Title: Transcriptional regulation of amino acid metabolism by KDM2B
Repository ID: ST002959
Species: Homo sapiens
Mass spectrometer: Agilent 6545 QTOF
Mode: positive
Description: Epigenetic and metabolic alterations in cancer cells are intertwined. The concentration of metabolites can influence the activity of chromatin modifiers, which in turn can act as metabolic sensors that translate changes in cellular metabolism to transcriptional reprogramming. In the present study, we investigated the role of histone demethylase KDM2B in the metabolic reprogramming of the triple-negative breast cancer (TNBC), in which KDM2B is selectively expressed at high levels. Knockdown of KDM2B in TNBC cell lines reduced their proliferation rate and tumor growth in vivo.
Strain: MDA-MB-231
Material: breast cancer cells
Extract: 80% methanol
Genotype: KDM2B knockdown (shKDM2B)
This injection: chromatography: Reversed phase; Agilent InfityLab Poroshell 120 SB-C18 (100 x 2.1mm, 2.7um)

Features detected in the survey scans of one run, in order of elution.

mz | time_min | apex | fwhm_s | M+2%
344.2056 | 9.40 | 6.7e5 | 6 | -
370.2023 | 9.40 | 3.5e5 | 4 | -
322.0998 | 9.40 | 2.1e5 | 16 | -
441.9086 | 9.40 | 2.1e5 | 8 | -
204.1049 | 9.40 | 2.1e5 | 4 | -
481.1746 | 9.42 | 3.6e5 | 4 | -
290.1590 | 9.42 | 2.3e5 | 15 | -
360.2006 | 9.42 | 1.6e5 | 11 | -
294.9410 | 9.43 | 5.3e5 | 8 | -
273.2163 | 9.43 | 1.9e5 | 5 | -
355.1121 | 9.44 | 1.3e6 | 5 | -
228.1592 | 9.44 | 3.7e5 | 6 | -
438.0528 | 9.44 | 1.9e5 | 5 | -
321.5974 | 9.45 | 6.6e5 | 16 | -
247.2008 | 9.45 | 3.2e5 | 6 | -
184.1327 | 9.45 | 2.5e5 | 7 | -
288.1799 | 9.45 | 2.4e5 | 11 | -
503.2679 | 9.45 | 1.6e5 | 5 | -
202.1430 | 9.46 | 3.6e5 | 8 | -
216.1589 | 9.46 | 1.5e5 | 8 | -
169.1333 | 9.48 | 5.3e5 | 15 | -
139.1116 | 9.48 | 1.5e5 | 16 | -
702.6974 | 9.49 | 1.1e6 | 4 | -
280.1751 | 9.50 | 6.0e5 | 6 | -
245.1376 | 9.50 | 5.2e5 | 6 | -
227.1273 | 9.50 | 2.7e5 | 7 | -
292.1747 | 9.50 | 1.8e5 | 34 | -
325.1211 | 9.51 | 1.2e6 | 4 | -
366.2010 | 9.51 | 6.3e5 | 4 | -
370.1783 | 9.51 | 2.7e5 | 4 | -
251.1845 | 9.51 | 2.4e5 | 15 | -
331.1076 | 9.51 | 1.9e5 | 6 | -
135.0802 | 9.52 | 7.4e5 | 15 | -
153.0907 | 9.52 | 2.0e5 | 28 | -
285.2651 | 9.53 | 1.5e6 | 8 | -
443.4080 | 9.53 | 1.4e6 | 8 | -
427.8962 | 9.53 | 4.4e5 | 8 | -
335.2214 | 9.55 | 1.4e6 | 5 | -
652.4120 | 9.55 | 4.1e5 | 5 | -
291.6023 | 9.55 | 2.6e5 | 13 | -
86.0968 | 9.55 | 2.3e5 | 8 | -
326.7086 | 9.55 | 1.5e5 | 5 | -
792.4532 | 9.55 | 1.5e5 | 4 | -
180.1588 | 9.57 | 1.3e6 | 5 | -
107.0704 | 9.57 | 5.2e5 | 4 | -
252.1966 | 9.57 | 4.7e5 | 4 | -
371.1950 | 9.57 | 1.6e5 | 4 | -
130.9874 | 9.57 | 1.5e5 | 20 | -
611.2705 | 9.58 | 5.0e5 | 4 | -
319.6020 | 9.58 | 4.5e5 | 9 | -
160.0051 | 9.58 | 3.7e5 | 41 | -
323.2614 | 9.58 | 2.7e5 | 5 | -
619.2703 | 9.58 | 2.6e5 | 4 | -
101.0963 | 9.59 | 4.0e5 | 33 | -
320.2058 | 9.59 | 2.5e5 | 65 | -
426.1680 | 9.59 | 2.1e5 | 5 | -
216.1951 | 9.59 | 1.5e5 | 21 | -
358.2216 | 9.59 | 1.5e5 | 44 | -
486.1355 | 9.59 | 1.5e5 | 4 | -
883.2811 | 9.60 | 2.0e5 | 5 | -
478.8999 | 9.60 | 1.9e5 | 8 | -
883.4836 | 9.60 | 1.7e5 | 6 | -
1104.0999 | 9.60 | 1.6e5 | 5 | -
1103.8503 | 9.62 | 2.0e5 | 5 | -
352.1319 | 9.62 | 1.8e5 | 4 | -
398.1738 | 9.63 | 4.3e5 | 6 | -
437.0680 | 9.63 | 1.6e5 | 6 | -
375.0972 | 9.64 | 5.8e5 | 6 | -
335.1051 | 9.64 | 5.0e5 | 6 | -
346.2221 | 9.64 | 4.9e5 | 7 | -
377.2328 | 9.64 | 4.6e5 | 5 | -
369.1106 | 9.64 | 3.6e5 | 4 | -
161.0957 | 9.64 | 2.6e5 | 6 | -
883.0797 | 9.64 | 2.1e5 | 4 | -
316.2113 | 9.64 | 2.1e5 | 16 | -
1103.5993 | 9.64 | 1.8e5 | 4 | -
323.1055 | 9.64 | 1.7e5 | 5 | -
322.7879 | 9.65 | 2.0e5 | 5 | -
183.0778 | 9.66 | 1.4e6 | 6 | -
237.0751 | 9.66 | 2.2e5 | 5 | -
228.1356 | 9.66 | 1.9e5 | 6 | -
254.1019 | 9.67 | 1.3e6 | 5 | -
282.1334 | 9.67 | 8.6e5 | 5 | -
208.1536 | 9.67 | 4.7e5 | 4 | -
262.1644 | 9.67 | 4.3e5 | 14 | -
290.1957 | 9.69 | 3.8e5 | 16 | -
195.0865 | 9.69 | 3.4e5 | 16 | -
876.8813 | 9.69 | 3.2e5 | 5 | -
213.1119 | 9.69 | 2.7e5 | 11 | -
868.3682 | 9.69 | 2.5e5 | 5 | -
440.1474 | 9.69 | 2.3e5 | 5 | -
232.6883 | 9.69 | 1.5e5 | 4 | -
390.2479 | 9.70 | 1.8e5 | 18 | -
218.1384 | 9.70 | 1.8e5 | 6 | -
418.2789 | 9.70 | 1.4e5 | 15 | -
304.2110 | 9.71 | 1.5e5 | 7 | -
114.0913 | 9.73 | 2.9e5 | 85 | -
139.0750 | 9.73 | 1.4e5 | 16 | -
294.9194 | 9.75 | 2.3e5 | 103 | -
513.1475 | 9.75 | 2.1e5 | 4 | -
